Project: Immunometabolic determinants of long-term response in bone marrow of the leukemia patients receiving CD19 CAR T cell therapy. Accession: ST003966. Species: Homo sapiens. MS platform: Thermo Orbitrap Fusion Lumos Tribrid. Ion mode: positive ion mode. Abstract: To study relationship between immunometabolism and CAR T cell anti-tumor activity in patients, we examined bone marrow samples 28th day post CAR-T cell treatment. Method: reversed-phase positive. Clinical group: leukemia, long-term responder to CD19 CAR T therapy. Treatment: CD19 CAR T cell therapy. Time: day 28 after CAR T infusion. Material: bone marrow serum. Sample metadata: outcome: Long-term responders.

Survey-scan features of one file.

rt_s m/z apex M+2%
563 513.8608 7.8e5 -
563 115.9640 3.1e6 -
564 357.2789 3.9e6 -
564 500.3612 3.3e6 -
564 661.4606 2.0e6 -
564 660.4892 4.4e6 9
564 478.3480 3.3e6 -
564 639.4476 2.8e6 -
564 938.6611 8.0e5 -
565 115.9640 3.4e6 -
565 337.1047 1.7e6 -
565 149.0597 1.7e6 -
565 178.2873 1.3e6 -
565 406.2436 9.8e5 -
566 378.2122 3.1e6 -
566 358.3680 1.2e6 -
566 639.9494 2.2e6 -
566 478.8496 1.6e6 -
566 469.8346 1.1e6 -
567 617.4343 3.5e6 -
567 456.3349 2.8e6 -
567 596.4247 1.2e6 -
567 894.6350 1.5e6 -
567 288.2535 1.1e6 -
567 447.8218 9.9e5 -
567 757.0222 8.3e5 -
568 586.9082 7.7e5 -
568 616.4630 4.5e6 8
568 595.4215 4.2e6 -
568 734.5074 1.6e6 -
568 399.3259 1.5e6 -
568 425.8087 1.0e6 -
568 618.4373 9.9e5 -
568 628.4055 8.7e5 -
569 573.4082 5.0e6 -
569 850.6091 2.9e6 -
569 564.8949 9.3e5 -
569 756.5195 8.7e5 -
570 112.5195 7.4e5 -
570 640.4785 3.1e6 -
